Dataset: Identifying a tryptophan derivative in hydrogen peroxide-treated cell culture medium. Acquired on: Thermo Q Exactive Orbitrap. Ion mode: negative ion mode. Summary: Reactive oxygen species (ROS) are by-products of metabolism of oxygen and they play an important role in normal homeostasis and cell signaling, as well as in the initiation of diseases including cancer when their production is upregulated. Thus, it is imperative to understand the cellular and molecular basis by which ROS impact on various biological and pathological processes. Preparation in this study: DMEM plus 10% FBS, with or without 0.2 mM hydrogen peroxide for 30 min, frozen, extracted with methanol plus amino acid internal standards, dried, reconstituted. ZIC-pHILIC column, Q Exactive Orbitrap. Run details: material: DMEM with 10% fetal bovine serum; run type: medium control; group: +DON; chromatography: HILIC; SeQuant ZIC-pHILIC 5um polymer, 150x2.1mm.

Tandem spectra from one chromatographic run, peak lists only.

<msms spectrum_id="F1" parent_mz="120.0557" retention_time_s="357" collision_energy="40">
<peaks>
<Peak mz="120.056" intensity="1000"/>
<Peak mz="57.453" intensity="197"/>
<Peak mz="70.452" intensity="185"/>
<Peak mz="66.691" intensity="177"/>
</peaks>
</msms>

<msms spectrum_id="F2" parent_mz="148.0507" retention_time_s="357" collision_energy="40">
<peaks>
<Peak mz="133.891" intensity="1000"/>
<Peak mz="91.494" intensity="926"/>
<Peak mz="53.111" intensity="913"/>
<Peak mz="100.968" intensity="809"/>
<Peak mz="63.631" intensity="789"/>
</peaks>
</msms>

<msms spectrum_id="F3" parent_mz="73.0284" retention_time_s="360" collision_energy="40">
<peaks>
<Peak mz="73.028" intensity="1000"/>
<Peak mz="66.915" intensity="562"/>
<Peak mz="52.462" intensity="538"/>
<Peak mz="58.298" intensity="532"/>
<Peak mz="67.019" intensity="518"/>
</peaks>
</msms>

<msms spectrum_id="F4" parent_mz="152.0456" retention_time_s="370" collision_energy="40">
<peaks>
<Peak mz="108.055" intensity="1000"/>
<Peak mz="118.570" intensity="390"/>
<Peak mz="133.885" intensity="354"/>
<Peak mz="65.652" intensity="354"/>
<Peak mz="66.837" intensity="331"/>
<Peak mz="104.062" intensity="327"/>
<Peak mz="61.740" intensity="307"/>
</peaks>
</msms>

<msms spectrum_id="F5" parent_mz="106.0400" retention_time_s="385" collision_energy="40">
<peaks>
<Peak mz="106.040" intensity="1000"/>
<Peak mz="65.013" intensity="208"/>
<Peak mz="64.018" intensity="128"/>
<Peak mz="73.056" intensity="36"/>
</peaks>
</msms>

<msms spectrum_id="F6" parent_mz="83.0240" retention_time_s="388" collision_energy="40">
<peaks>
<Peak mz="59.005" intensity="1000"/>
<Peak mz="83.024" intensity="995"/>
<Peak mz="55.931" intensity="811"/>
</peaks>
</msms>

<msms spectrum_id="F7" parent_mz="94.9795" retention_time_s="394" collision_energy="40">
<peaks>
<Peak mz="76.969" intensity="1000"/>
<Peak mz="94.979" intensity="518"/>
</peaks>
</msms>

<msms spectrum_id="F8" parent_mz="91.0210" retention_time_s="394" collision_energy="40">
<peaks>
<Peak mz="74.990" intensity="1000"/>
<Peak mz="59.966" intensity="205"/>
<Peak mz="50.002" intensity="122"/>
<Peak mz="91.021" intensity="104"/>
<Peak mz="76.982" intensity="100"/>
<Peak mz="81.878" intensity="98"/>
<Peak mz="58.016" intensity="85"/>
</peaks>
</msms>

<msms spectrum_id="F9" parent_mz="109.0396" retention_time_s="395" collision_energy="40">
<peaks>
<Peak mz="67.029" intensity="1000"/>
<Peak mz="109.040" intensity="459"/>
<Peak mz="82.029" intensity="304"/>
<Peak mz="95.017" intensity="237"/>
</peaks>
</msms>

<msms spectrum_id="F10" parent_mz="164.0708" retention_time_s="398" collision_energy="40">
<peaks>
<Peak mz="147.044" intensity="1000"/>
<Peak mz="164.071" intensity="787"/>
<Peak mz="72.008" intensity="369"/>
<Peak mz="120.045" intensity="239"/>
</peaks>
</msms>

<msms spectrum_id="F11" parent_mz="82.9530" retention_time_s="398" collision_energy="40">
<peaks>
<Peak mz="82.953" intensity="1000"/>
<Peak mz="66.958" intensity="122"/>
<Peak mz="67.089" intensity="51"/>
<Peak mz="66.937" intensity="49"/>
</peaks>
</msms>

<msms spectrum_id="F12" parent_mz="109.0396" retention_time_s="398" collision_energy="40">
<peaks>
<Peak mz="61.280" intensity="1000"/>
<Peak mz="54.158" intensity="928"/>
<Peak mz="50.413" intensity="894"/>
<Peak mz="74.008" intensity="866"/>
</peaks>
</msms>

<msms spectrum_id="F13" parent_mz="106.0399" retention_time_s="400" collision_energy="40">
<peaks>
<Peak mz="65.013" intensity="1000"/>
<Peak mz="66.009" intensity="103"/>
<Peak mz="52.028" intensity="73"/>
<Peak mz="50.046" intensity="67"/>
<Peak mz="86.980" intensity="64"/>
</peaks>
</msms>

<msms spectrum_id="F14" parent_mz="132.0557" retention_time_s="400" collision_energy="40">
<peaks>
<Peak mz="67.029" intensity="1000"/>
<Peak mz="91.029" intensity="527"/>
<Peak mz="64.041" intensity="456"/>
<Peak mz="107.864" intensity="454"/>
<Peak mz="52.926" intensity="419"/>
<Peak mz="120.856" intensity="389"/>
</peaks>
</msms>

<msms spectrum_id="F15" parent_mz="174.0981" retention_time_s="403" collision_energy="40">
<peaks>
<Peak mz="156.074" intensity="1000"/>
<Peak mz="174.098" intensity="646"/>
<Peak mz="75.012" intensity="317"/>
<Peak mz="157.133" intensity="67"/>
<Peak mz="126.938" intensity="60"/>
</peaks>
</msms>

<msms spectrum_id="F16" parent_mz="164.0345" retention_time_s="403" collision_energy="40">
<peaks>
<Peak mz="147.044" intensity="1000"/>
<Peak mz="72.008" intensity="293"/>
<Peak mz="120.044" intensity="249"/>
</peaks>
</msms>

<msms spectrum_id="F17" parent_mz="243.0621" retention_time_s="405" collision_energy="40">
<peaks>
<Peak mz="218.481" intensity="1000"/>
<Peak mz="218.507" intensity="392"/>
<Peak mz="157.131" intensity="287"/>
<Peak mz="53.525" intensity="272"/>
<Peak mz="100.564" intensity="259"/>
<Peak mz="56.567" intensity="247"/>
<Peak mz="103.184" intensity="243"/>
</peaks>
</msms>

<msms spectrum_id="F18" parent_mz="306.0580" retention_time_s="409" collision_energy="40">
<peaks>
<Peak mz="217.196" intensity="1000"/>
<Peak mz="217.222" intensity="464"/>
<Peak mz="226.267" intensity="239"/>
<Peak mz="60.942" intensity="193"/>
<Peak mz="215.857" intensity="181"/>
</peaks>
</msms>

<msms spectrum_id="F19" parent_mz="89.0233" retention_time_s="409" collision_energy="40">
<peaks>
<Peak mz="89.023" intensity="1000"/>
<Peak mz="55.240" intensity="660"/>
<Peak mz="64.271" intensity="654"/>
<Peak mz="55.678" intensity="641"/>
</peaks>
</msms>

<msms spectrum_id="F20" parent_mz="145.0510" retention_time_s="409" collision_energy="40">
<peaks>
<Peak mz="115.442" intensity="1000"/>
<Peak mz="124.226" intensity="813"/>
<Peak mz="58.647" intensity="767"/>
<Peak mz="100.720" intensity="758"/>
<Peak mz="95.243" intensity="747"/>
<Peak mz="54.389" intensity="737"/>
</peaks>
</msms>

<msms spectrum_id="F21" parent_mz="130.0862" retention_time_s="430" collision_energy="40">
<peaks>
<Peak mz="130.086" intensity="1000"/>
<Peak mz="101.213" intensity="112"/>
<Peak mz="116.993" intensity="96"/>
</peaks>
</msms>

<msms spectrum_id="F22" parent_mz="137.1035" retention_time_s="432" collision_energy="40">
<peaks>
<Peak mz="137.104" intensity="1000"/>
<Peak mz="58.814" intensity="131"/>
<Peak mz="70.890" intensity="125"/>
<Peak mz="99.535" intensity="120"/>
<Peak mz="92.084" intensity="112"/>
<Peak mz="54.455" intensity="106"/>
</peaks>
</msms>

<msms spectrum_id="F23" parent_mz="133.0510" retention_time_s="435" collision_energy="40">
<peaks>
<Peak mz="133.051" intensity="1000"/>
<Peak mz="61.215" intensity="193"/>
<Peak mz="104.856" intensity="189"/>
<Peak mz="76.004" intensity="188"/>
</peaks>
</msms>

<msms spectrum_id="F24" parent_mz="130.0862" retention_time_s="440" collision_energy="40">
<peaks>
<Peak mz="89.014" intensity="1000"/>
<Peak mz="69.902" intensity="501"/>
<Peak mz="107.120" intensity="429"/>
<Peak mz="61.043" intensity="403"/>
</peaks>
</msms>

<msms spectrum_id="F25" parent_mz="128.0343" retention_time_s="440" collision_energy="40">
<peaks>
<Peak mz="128.034" intensity="1000"/>
<Peak mz="58.251" intensity="450"/>
<Peak mz="64.180" intensity="442"/>
<Peak mz="69.835" intensity="397"/>
<Peak mz="106.127" intensity="364"/>
</peaks>
</msms>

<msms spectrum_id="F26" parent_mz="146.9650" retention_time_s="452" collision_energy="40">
<peaks>
<Peak mz="61.987" intensity="1000"/>
<Peak mz="100.566" intensity="130"/>
<Peak mz="78.294" intensity="123"/>
<Peak mz="56.569" intensity="112"/>
<Peak mz="51.309" intensity="106"/>
<Peak mz="79.857" intensity="93"/>
</peaks>
</msms>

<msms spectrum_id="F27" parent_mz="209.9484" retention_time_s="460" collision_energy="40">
<peaks>
<Peak mz="61.987" intensity="1000"/>
<Peak mz="209.949" intensity="437"/>
<Peak mz="157.132" intensity="110"/>
<Peak mz="114.965" intensity="89"/>
</peaks>
</msms>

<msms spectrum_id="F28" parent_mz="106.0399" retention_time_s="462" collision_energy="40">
<peaks>
<Peak mz="106.040" intensity="1000"/>
<Peak mz="64.018" intensity="216"/>
<Peak mz="65.013" intensity="214"/>
<Peak mz="86.904" intensity="82"/>
<Peak mz="94.016" intensity="72"/>
</peaks>
</msms>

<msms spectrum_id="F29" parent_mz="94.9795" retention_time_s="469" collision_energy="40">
<peaks>
<Peak mz="76.969" intensity="1000"/>
<Peak mz="94.979" intensity="487"/>
</peaks>
</msms>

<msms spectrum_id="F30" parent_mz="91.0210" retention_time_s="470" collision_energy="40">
<peaks>
<Peak mz="74.990" intensity="1000"/>
<Peak mz="59.966" intensity="245"/>
<Peak mz="75.960" intensity="124"/>
<Peak mz="50.003" intensity="104"/>
</peaks>
</msms>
